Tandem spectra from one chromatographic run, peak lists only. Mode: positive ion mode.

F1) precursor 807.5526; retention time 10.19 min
133.088 (1) | 175.096 (1) | 177.114 (1) | 241.215 (2) |
309.281 (5) | 310.285 (5) | 311.283 (2) | 325.277 (3) |
399.326 (2) | 770.573 (1) | 774.557 (1) | 805.108 (1) |
805.616 (1) | 807.550 (100)

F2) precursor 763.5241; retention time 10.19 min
133.085 (1) | 177.112 (1) | 221.141 (1) | 241.221 (2) |
309.281 (3) | 310.288 (4) | 311.290 (2) | 325.276 (1) |
327.291 (2) | 392.251 (1) | 397.270 (2) | 725.542 (1) |
760.490 (1) | 763.524 (100)

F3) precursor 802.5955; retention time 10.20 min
133.087 (13) | 175.100 (3) | 177.113 (9) | 265.259 (3) |
309.282 (100) | 310.284 (25) | 310.328 (2) | 311.282 (2) |
327.291 (10) | 353.310 (3) | 523.352 (3) | 767.561 (5) |
768.576 (3) | 802.591 (5)

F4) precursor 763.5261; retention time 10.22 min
134.091 (1) | 241.221 (1) | 301.134 (1) | 309.280 (3) |
310.285 (4) | 310.320 (1) | 311.285 (2) | 325.283 (1) |
326.277 (2) | 339.279 (1) | 357.286 (1) | 397.270 (1) |
754.382 (1) | 763.525 (100)

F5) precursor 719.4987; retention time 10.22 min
133.085 (1) | 177.130 (1) | 241.217 (2) | 248.257 (1) |
309.283 (2) | 310.289 (3) | 311.291 (1) | 312.299 (1) |
326.278 (1) | 375.291 (1) | 391.252 (1) | 397.272 (1) |
419.226 (1) | 719.499 (100)

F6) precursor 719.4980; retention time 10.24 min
133.084 (1) | 223.744 (1) | 241.216 (1) | 309.281 (2) |
310.285 (2) | 311.284 (1) | 325.272 (2) | 328.294 (1) |
357.282 (1) | 391.249 (1) | 392.239 (1) | 444.095 (1) |
717.432 (1) | 719.498 (100)

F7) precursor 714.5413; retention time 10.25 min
133.088 (6) | 177.115 (4) | 241.219 (3) | 265.255 (3) |
291.268 (3) | 309.282 (100) | 310.285 (24) | 311.284 (4) |
327.292 (13) | 328.295 (4) | 339.224 (4) | 357.235 (7) |
679.513 (6) | 680.523 (3)

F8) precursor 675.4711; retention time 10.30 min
125.100 (7) | 135.117 (6) | 149.135 (5) | 153.127 (7) |
177.167 (5) | 181.163 (5) | 185.155 (6) | 209.191 (7) |
247.243 (14) | 265.254 (26) | 283.266 (29) | 284.271 (7) |
357.282 (6) | 675.471 (100)

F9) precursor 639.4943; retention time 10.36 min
321.213 (17) | 322.219 (12) | 323.257 (32) | 337.273 (54) |
338.278 (21) | 339.224 (100) | 340.226 (14) | 341.212 (9) |
357.236 (85) | 358.239 (34) | 375.244 (32) | 375.291 (6) |
376.252 (11) | 639.493 (19)

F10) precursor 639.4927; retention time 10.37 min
321.213 (22) | 323.257 (26) | 324.260 (10) | 337.276 (50) |
338.278 (12) | 339.225 (96) | 340.225 (22) | 341.215 (9) |
357.234 (100) | 358.240 (36) | 375.245 (37) | 376.245 (13) |
377.242 (8) | 639.490 (28)

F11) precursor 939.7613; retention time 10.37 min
339.223 (18) | 340.226 (4) | 357.235 (33) | 358.237 (7) |
375.246 (16) | 376.246 (5) | 637.479 (2) | 639.495 (100) |
640.496 (42) | 641.499 (11) | 937.618 (5)

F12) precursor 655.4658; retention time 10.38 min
271.087 (10) | 299.120 (15) | 309.283 (8) | 335.172 (8) |
336.180 (29) | 337.186 (95) | 338.189 (17) | 339.186 (21) |
353.202 (14) | 354.195 (9) | 355.196 (100) | 356.199 (20) |
357.199 (12) | 373.199 (10)

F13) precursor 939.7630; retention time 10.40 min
339.224 (23) | 340.227 (7) | 357.234 (42) | 358.238 (7) |
359.238 (2) | 375.244 (19) | 376.248 (3) | 637.490 (2) |
639.494 (100) | 640.495 (39) | 641.498 (12) | 937.609 (4)

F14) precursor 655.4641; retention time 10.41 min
252.082 (11) | 299.118 (14) | 309.281 (18) | 335.168 (12) |
336.176 (27) | 337.186 (66) | 338.191 (19) | 339.188 (14) |
352.259 (13) | 354.192 (12) | 355.196 (100) | 356.200 (26) |
357.198 (16) | 359.262 (11)

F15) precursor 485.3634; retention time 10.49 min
91.055 (5) | 97.079 (5) | 149.137 (5) | 159.120 (5) |
185.037 (7) | 187.046 (5) | 191.146 (5) | 205.103 (6) |
258.160 (5) | 321.279 (15) | 322.278 (6) | 339.225 (7) |
357.238 (6) | 485.366 (100)

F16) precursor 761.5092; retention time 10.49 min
209.125 (2) | 323.259 (3) | 325.277 (6) | 326.281 (8) |
327.289 (3) | 328.280 (2) | 357.234 (2) | 359.258 (2) |
425.271 (2) | 457.332 (3) | 458.340 (3) | 463.360 (4) |
759.436 (2) | 761.510 (100)

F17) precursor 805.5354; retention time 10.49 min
202.086 (3) | 265.166 (3) | 309.279 (5) | 323.261 (4) |
324.262 (3) | 325.278 (17) | 326.277 (9) | 345.240 (3) |
357.238 (3) | 380.108 (4) | 428.723 (3) | 499.341 (3) |
803.523 (4) | 805.535 (100)

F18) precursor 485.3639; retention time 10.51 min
121.110 (3) | 161.139 (4) | 186.068 (4) | 187.149 (4) |
242.150 (3) | 321.216 (3) | 321.280 (11) | 322.281 (6) |
322.319 (5) | 339.227 (4) | 357.228 (3) | 423.337 (4) |
424.883 (3) | 485.365 (100)

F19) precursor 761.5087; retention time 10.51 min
162.907 (5) | 233.190 (2) | 309.281 (3) | 310.287 (3) |
323.263 (6) | 325.277 (3) | 326.276 (5) | 327.231 (3) |
327.286 (2) | 461.285 (2) | 463.361 (5) | 485.357 (3) |
759.494 (2) | 761.511 (100)

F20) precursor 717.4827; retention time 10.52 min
102.070 (2) | 239.107 (2) | 255.071 (2) | 309.278 (2) |
326.281 (5) | 328.295 (2) | 339.231 (2) | 345.243 (2) |
357.235 (2) | 384.336 (3) | 708.393 (2) | 709.272 (2) |
709.997 (2) | 717.482 (100)

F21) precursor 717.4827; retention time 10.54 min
189.137 (2) | 227.024 (2) | 281.251 (3) | 324.258 (2) |
325.272 (3) | 327.277 (4) | 328.276 (2) | 339.220 (2) |
340.234 (2) | 413.274 (2) | 417.166 (2) | 417.241 (6) |
485.709 (2) | 717.485 (100)

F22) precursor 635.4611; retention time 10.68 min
299.257 (14) | 321.242 (47) | 322.247 (11) | 327.235 (14) |
328.240 (10) | 335.124 (8) | 335.254 (8) | 337.209 (50) |
338.211 (17) | 355.219 (100) | 356.226 (26) | 373.229 (48) |
374.230 (15) | 635.457 (34)

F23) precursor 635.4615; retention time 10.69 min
281.247 (10) | 299.259 (9) | 321.242 (50) | 322.248 (15) |
328.235 (11) | 335.133 (10) | 337.209 (49) | 337.275 (10) |
338.215 (20) | 355.219 (100) | 356.223 (20) | 373.230 (60) |
374.227 (14) | 635.461 (47)

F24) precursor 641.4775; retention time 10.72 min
135.116 (4) | 141.128 (4) | 264.248 (4) | 281.245 (5) |
299.263 (15) | 300.265 (4) | 321.241 (17) | 322.246 (5) |
323.298 (5) | 337.214 (4) | 341.212 (7) | 343.225 (100) |
344.228 (25) | 349.275 (5)

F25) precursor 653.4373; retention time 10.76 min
271.085 (14) | 273.081 (12) | 297.108 (12) | 353.181 (44) |
355.181 (22) | 356.187 (17) | 370.198 (16) | 371.191 (100) |
372.195 (35) | 373.189 (27) | 375.189 (22) | 391.202 (12) |
651.428 (13) | 653.428 (19)

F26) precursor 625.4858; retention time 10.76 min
321.242 (16) | 322.246 (7) | 323.249 (2) | 325.214 (6) |
327.232 (100) | 328.235 (26) | 329.238 (7) | 540.003 (3) |
622.040 (8)

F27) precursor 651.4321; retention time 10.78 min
215.060 (15) | 321.247 (17) | 350.154 (19) | 351.167 (20) |
352.172 (14) | 353.178 (26) | 355.182 (23) | 369.195 (13) |
370.196 (16) | 371.191 (100) | 372.194 (30) | 373.193 (38) |
391.206 (18) | 651.433 (17)

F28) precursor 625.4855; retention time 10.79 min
321.242 (25) | 322.246 (7) | 325.214 (4) | 327.232 (100) |
327.317 (3) | 328.237 (23) | 329.234 (3) | 330.249 (3) |
540.020 (3) | 622.035 (8) | 623.036 (6)

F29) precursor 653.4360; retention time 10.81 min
271.088 (16) | 321.244 (18) | 353.179 (39) | 355.177 (24) |
355.238 (15) | 356.186 (16) | 359.210 (17) | 370.193 (19) |
371.192 (100) | 372.194 (25) | 373.190 (34) | 375.199 (16) |
391.206 (16) | 653.440 (28)

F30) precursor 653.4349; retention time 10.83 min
189.002 (21) | 215.040 (16) | 215.059 (33) | 321.245 (33) |
353.182 (47) | 354.177 (25) | 355.182 (16) | 357.206 (17) |
370.185 (17) | 371.190 (100) | 372.195 (48) | 373.195 (34) |
374.185 (20) | 391.193 (17)

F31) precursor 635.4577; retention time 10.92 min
321.241 (100) | 322.249 (39) | 327.227 (29) | 333.183 (22) |
335.126 (24) | 335.248 (31) | 343.228 (28) | 355.220 (51) |
356.220 (21) | 361.271 (40) | 362.266 (30) | 377.236 (24) |
633.334 (45) | 633.415 (35)

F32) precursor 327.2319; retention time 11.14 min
161.044 (10) | 173.129 (10) | 198.137 (14) | 206.191 (12) |
211.147 (11) | 212.878 (10) | 214.089 (10) | 229.074 (9) |
255.207 (10) | 263.073 (10) | 286.354 (11) | 304.067 (10) |
325.222 (12) | 327.232 (100)

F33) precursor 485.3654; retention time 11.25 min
154.190 (10) | 201.007 (11) | 208.137 (11) | 214.031 (11) |
224.995 (11) | 225.135 (11) | 299.175 (12) | 300.080 (11) |
321.280 (16) | 384.114 (10) | 449.285 (14) | 465.959 (10) |
483.347 (12) | 485.363 (100)

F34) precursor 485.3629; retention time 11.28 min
158.968 (11) | 159.969 (11) | 194.048 (11) | 208.757 (11) |
249.219 (13) | 252.131 (13) | 288.687 (13) | 295.108 (10) |
335.269 (10) | 339.051 (11) | 355.268 (11) | 482.380 (11) |
483.341 (11) | 485.364 (100)

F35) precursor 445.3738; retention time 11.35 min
108.895 (9) | 109.101 (18) | 119.086 (8) | 149.101 (22) |
151.077 (11) | 160.116 (9) | 165.053 (11) | 165.092 (100) |
166.096 (19) | 177.092 (24) | 191.109 (8) | 203.106 (17) |
293.288 (13) | 443.341 (12)

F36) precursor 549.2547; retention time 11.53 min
165.088 (9) | 262.114 (7) | 326.117 (8) | 327.182 (8) |
433.212 (14) | 449.238 (7) | 461.203 (12) | 492.216 (8) |
493.264 (19) | 494.262 (8) | 513.284 (7) | 521.260 (45) |
522.264 (17) | 549.254 (100)

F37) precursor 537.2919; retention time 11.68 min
173.111 (6) | 280.082 (7) | 435.231 (9) | 437.272 (21) |
493.256 (6) | 494.258 (7) | 508.259 (7) | 509.295 (41) |
510.294 (11) | 511.290 (6) | 522.263 (6) | 523.273 (6) |
535.310 (9) | 537.292 (100)

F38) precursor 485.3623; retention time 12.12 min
93.990 (13) | 138.030 (14) | 158.970 (12) | 184.072 (10) |
205.051 (10) | 205.162 (11) | 230.949 (11) | 235.179 (11) |
246.999 (10) | 297.740 (10) | 309.166 (11) | 363.701 (10) |
483.349 (26) | 485.363 (100)

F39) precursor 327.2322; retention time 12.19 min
142.038 (14) | 149.127 (13) | 170.991 (12) | 179.143 (13) |
189.084 (15) | 195.985 (12) | 199.125 (14) | 217.895 (12) |
225.887 (12) | 286.300 (13) | 288.956 (12) | 293.982 (14) |
325.338 (13) | 327.231 (100)

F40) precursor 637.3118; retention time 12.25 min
147.120 (9) | 327.231 (17) | 335.255 (11) | 336.256 (6) |
337.027 (18) | 393.088 (45) | 394.088 (12) | 469.129 (14) |
525.185 (35) | 526.184 (8) | 581.247 (100) | 582.249 (26) |
583.252 (6) | 637.312 (28)

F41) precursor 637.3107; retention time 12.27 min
147.120 (8) | 327.229 (20) | 335.255 (11) | 336.261 (7) |
337.026 (41) | 393.090 (31) | 394.091 (11) | 469.127 (6) |
525.185 (47) | 526.187 (11) | 581.250 (100) | 582.252 (39) |
583.245 (12) | 637.308 (28)

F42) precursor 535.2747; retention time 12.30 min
184.891 (2) | 273.846 (2) | 336.277 (3) | 369.040 (2) |
448.285 (2) | 460.313 (2) | 463.288 (3) | 464.286 (3) |
477.265 (4) | 506.240 (3) | 507.278 (8) | 520.249 (2) |
526.867 (2) | 535.274 (100)

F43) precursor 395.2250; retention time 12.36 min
116.975 (29) | 131.002 (32) | 143.001 (41) | 158.998 (40) |
167.037 (35) | 170.996 (45) | 173.013 (100) | 174.993 (37) |
184.987 (37) | 185.012 (38) | 189.008 (51) | 199.029 (44) |
203.023 (31) | 331.180 (30)

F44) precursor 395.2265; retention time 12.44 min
116.973 (74) | 131.003 (57) | 156.979 (56) | 158.996 (84) |
170.997 (60) | 173.009 (84) | 174.994 (89) | 176.986 (63) |
184.987 (100) | 185.011 (54) | 189.006 (83) | 199.005 (68) |
199.025 (60) | 313.166 (46)

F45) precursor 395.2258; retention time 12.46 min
158.994 (55) | 167.037 (26) | 170.996 (100) | 173.010 (84) |
174.992 (77) | 176.987 (46) | 184.986 (42) | 185.010 (46) |
187.008 (30) | 189.007 (73) | 191.001 (34) | 199.029 (32) |
313.171 (45) | 331.180 (55)

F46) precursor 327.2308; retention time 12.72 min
93.081 (11) | 124.118 (11) | 154.053 (11) | 160.124 (13) |
180.895 (12) | 210.134 (11) | 210.887 (11) | 215.892 (17) |
217.884 (16) | 228.898 (16) | 230.865 (11) | 246.908 (11) |
325.221 (16) | 327.230 (100)

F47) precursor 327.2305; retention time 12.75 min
113.068 (10) | 115.967 (11) | 202.872 (11) | 215.889 (18) |
220.869 (11) | 223.152 (10) | 230.866 (20) | 233.900 (16) |
253.913 (10) | 263.904 (12) | 280.903 (11) | 284.295 (13) |
325.218 (21) | 327.231 (100)

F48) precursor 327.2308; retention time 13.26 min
95.084 (12) | 151.148 (13) | 220.876 (14) | 230.862 (12) |
230.914 (15) | 233.894 (14) | 242.198 (12) | 256.275 (16) |
267.275 (12) | 269.199 (14) | 285.278 (21) | 311.293 (12) |
325.221 (12) | 327.229 (100)

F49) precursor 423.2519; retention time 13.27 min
158.996 (54) | 167.034 (65) | 170.995 (75) | 172.988 (55) |
174.988 (100) | 177.003 (44) | 181.051 (44) | 185.011 (57) |
187.024 (50) | 189.006 (44) | 198.999 (54) | 203.021 (83) |
341.198 (63) | 359.211 (56)

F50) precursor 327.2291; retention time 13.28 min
103.073 (19) | 109.104 (15) | 117.960 (15) | 154.129 (14) |
173.874 (13) | 188.237 (14) | 215.892 (30) | 217.885 (12) |
238.874 (15) | 256.266 (43) | 263.886 (15) | 285.278 (23) |
325.215 (16) | 327.226 (100)

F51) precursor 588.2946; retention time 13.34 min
171.068 (4) | 180.103 (4) | 229.133 (5) | 271.179 (4) |
273.121 (5) | 288.147 (27) | 299.139 (7) | 299.218 (4) |
301.155 (100) | 302.159 (22) | 303.161 (4) | 516.265 (5) |
586.283 (4) | 588.299 (7)

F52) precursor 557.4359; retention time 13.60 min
143.122 (4) | 161.143 (4) | 179.049 (5) | 180.990 (6) |
219.045 (7) | 275.200 (6) | 392.827 (5) | 420.029 (4) |
475.104 (6) | 535.870 (4) | 555.328 (4) | 555.394 (7) |
555.457 (4) | 557.437 (100)

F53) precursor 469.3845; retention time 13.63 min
123.081 (6) | 138.008 (5) | 168.994 (5) | 213.015 (5) |
213.974 (4) | 225.034 (5) | 229.084 (6) | 230.082 (5) |
299.362 (5) | 303.060 (5) | 309.058 (5) | 376.917 (5) |
425.247 (5) | 469.384 (100)

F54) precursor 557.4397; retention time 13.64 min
123.121 (6) | 165.091 (5) | 217.873 (5) | 252.024 (6) |
330.218 (5) | 374.029 (5) | 389.211 (7) | 397.125 (5) |
417.247 (6) | 441.334 (7) | 458.706 (6) | 462.990 (6) |
555.383 (5) | 557.436 (100)

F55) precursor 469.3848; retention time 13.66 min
45.057 (3) | 155.105 (3) | 165.165 (3) | 203.022 (3) |
325.098 (3) | 337.164 (3) | 381.197 (3) | 429.409 (3) |
431.013 (3) | 435.681 (3) | 466.532 (3) | 467.262 (3) |
467.330 (3) | 469.386 (100)

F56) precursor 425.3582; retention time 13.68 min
99.135 (4) | 116.981 (6) | 142.994 (4) | 161.007 (5) |
174.990 (4) | 175.001 (5) | 188.031 (4) | 189.007 (4) |
201.018 (4) | 213.039 (5) | 225.156 (4) | 257.062 (4) |
319.278 (5) | 425.358 (100)

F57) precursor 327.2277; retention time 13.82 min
192.874 (16) | 198.997 (12) | 202.870 (15) | 215.889 (13) |
217.888 (16) | 230.874 (13) | 233.898 (13) | 235.890 (11) |
238.879 (18) | 243.885 (13) | 245.881 (14) | 251.903 (11) |
325.213 (18) | 327.227 (100)

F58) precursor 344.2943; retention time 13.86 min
119.085 (9) | 147.113 (9) | 161.123 (9) | 182.955 (12) |
232.162 (9) | 234.945 (12) | 236.189 (10) | 243.162 (11) |
256.142 (9) | 301.179 (9) | 301.210 (10) | 327.162 (9) |
329.270 (9) | 344.290 (100)

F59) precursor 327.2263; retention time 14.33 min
98.982 (13) | 115.964 (28) | 117.960 (22) | 204.862 (18) |
210.879 (17) | 215.886 (24) | 217.883 (20) | 230.892 (20) |
233.897 (15) | 243.888 (21) | 245.902 (12) | 251.912 (25) |
256.890 (14) | 327.226 (100)

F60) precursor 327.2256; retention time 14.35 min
103.070 (12) | 195.829 (15) | 215.890 (12) | 217.883 (17) |
220.870 (19) | 228.894 (14) | 233.900 (16) | 235.892 (14) |
238.877 (14) | 239.130 (14) | 243.878 (22) | 282.270 (16) |
325.204 (18) | 327.226 (100)

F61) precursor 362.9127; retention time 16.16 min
90.972 (20) | 143.157 (14) | 158.957 (100) | 177.122 (12) |
179.974 (10) | 184.880 (12) | 226.945 (28) | 237.751 (13) |
241.137 (13) | 283.043 (10) | 305.172 (10) | 317.278 (14) |
324.219 (10) | 361.163 (11)

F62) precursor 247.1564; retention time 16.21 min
107.056 (11) | 124.082 (100) | 125.085 (10) | 148.081 (36) |
149.084 (4) | 165.108 (14) | 189.104 (4)

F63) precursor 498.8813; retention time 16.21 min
90.972 (5) | 144.069 (5) | 158.958 (100) | 159.962 (4) |
161.016 (8) | 177.119 (5) | 184.878 (8) | 225.001 (4) |
226.943 (88) | 227.947 (5) | 247.118 (4) | 252.870 (8) |
320.861 (5) | 497.299 (5)

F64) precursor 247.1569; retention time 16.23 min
107.055 (9) | 124.083 (100) | 125.085 (9) | 148.081 (37) |
165.107 (17) | 189.104 (6)

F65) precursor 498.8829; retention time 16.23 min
102.063 (11) | 133.084 (10) | 158.959 (100) | 166.085 (11) |
177.105 (20) | 184.883 (13) | 185.883 (10) | 188.095 (12) |
202.987 (12) | 226.941 (91) | 244.837 (14) | 365.039 (11) |
375.138 (13) | 437.168 (11)

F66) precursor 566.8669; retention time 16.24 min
125.078 (8) | 133.082 (7) | 146.092 (7) | 158.957 (100) |
177.104 (11) | 184.878 (8) | 221.127 (9) | 226.942 (97) |
284.282 (8) | 362.929 (11) | 522.357 (8) | 542.609 (18) |
543.274 (10) | 565.324 (8)

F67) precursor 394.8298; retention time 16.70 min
210.876 (34) | 218.865 (21) | 220.865 (100) | 238.874 (59) |
254.890 (18) | 256.885 (67) | 307.130 (25) | 309.156 (31) |
311.166 (25) | 325.144 (28) | 327.157 (18) | 329.173 (17) |
330.174 (17) | 349.350 (17)

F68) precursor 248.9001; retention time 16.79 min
61.088 (10) | 113.963 (23) | 114.959 (10) | 115.959 (100) |
131.976 (10) | 133.969 (40) | 148.081 (9) | 172.905 (10) |
174.903 (16) | 183.921 (12) | 187.912 (9) | 198.934 (9) |
204.909 (10) | 226.922 (12)

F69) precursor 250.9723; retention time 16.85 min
113.962 (11) | 115.960 (100) | 117.961 (10) | 132.019 (8) |
133.967 (20) | 142.075 (8) | 151.862 (11) | 152.947 (8) |
167.959 (8) | 191.936 (9) | 202.770 (8) | 202.937 (9) |
203.940 (9) | 226.925 (8)

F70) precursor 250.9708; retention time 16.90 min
115.961 (100) | 116.957 (11) | 117.960 (23) | 133.971 (45) |
144.932 (13) | 167.919 (15) | 185.929 (12) | 186.872 (11) |
188.951 (11) | 205.092 (11) | 219.875 (16) | 220.882 (18) |
226.928 (19) | 226.956 (11)

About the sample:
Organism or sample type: Homo sapiens
Acquired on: maXis
Study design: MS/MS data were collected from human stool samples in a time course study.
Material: stool
Method: maXis instrument, MS/MS
Dataset: Human Stool Study from Human Stool
Tags: Human, Time Course, Stool
